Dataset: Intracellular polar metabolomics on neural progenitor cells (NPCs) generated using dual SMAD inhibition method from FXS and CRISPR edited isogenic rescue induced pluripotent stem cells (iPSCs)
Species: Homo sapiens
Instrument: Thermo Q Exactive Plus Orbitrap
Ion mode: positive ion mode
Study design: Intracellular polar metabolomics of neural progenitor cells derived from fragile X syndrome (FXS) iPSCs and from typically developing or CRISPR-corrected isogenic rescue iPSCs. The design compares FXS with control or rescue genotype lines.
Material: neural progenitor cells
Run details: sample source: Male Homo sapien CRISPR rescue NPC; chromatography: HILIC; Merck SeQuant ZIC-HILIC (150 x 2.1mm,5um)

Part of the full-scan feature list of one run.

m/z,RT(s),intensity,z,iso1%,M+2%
476.306,137,1.4e6,1,34,-
575.843,137,1.3e6,2,70,-
483.969,137,1.3e6,3,52,-
226.165,137,1.2e6,-,-,-
602.041,137,1.2e6,-,-,-
518.317,140,6.2e6,2,55,-
496.303,140,3.0e6,2,58,-
388.253,140,1.3e6,1,24,-
165.112,141,6.1e6,1,9,-
474.290,141,1.6e6,2,49,-
553.829,141,9.9e5,2,66,-
531.815,141,9.9e5,2,52,-
344.227,142,1.3e6,-,-,-
753.794,142,9.1e5,1,36,-
283.175,144,1.1e6,-,-,-
302.196,144,9.0e5,-,-,-
239.149,145,1.5e6,-,-,-
195.123,150,1.3e6,1,10,-
104.071,151,1.6e6,-,-,-
168.069,151,1.2e6,-,-,-
127.123,151,9.3e5,-,-,-
125.071,152,2.1e6,-,-,-
360.362,154,1.5e7,1,27,4
114.092,154,7.6e6,1,7,-
88.076,154,4.2e6,-,-,-
90.092,157,1.7e6,-,-,-
130.159,158,8.8e5,-,-,-
124.087,160,2.5e6,-,-,-
332.331,165,9.1e7,1,25,3
122.081,167,9.2e6,-,-,-
88.076,167,4.3e6,-,-,-
104.071,167,1.5e6,1,7,-
104.107,168,4.3e6,-,-,-
127.123,172,1.4e6,-,-,-
304.299,178,4.4e7,1,23,2
88.076,181,4.4e6,-,-,-
105.102,181,2.9e6,-,-,-
88.076,188,4.6e6,-,-,-
202.180,188,1.0e6,-,-,-
123.055,191,1.8e7,1,7,-
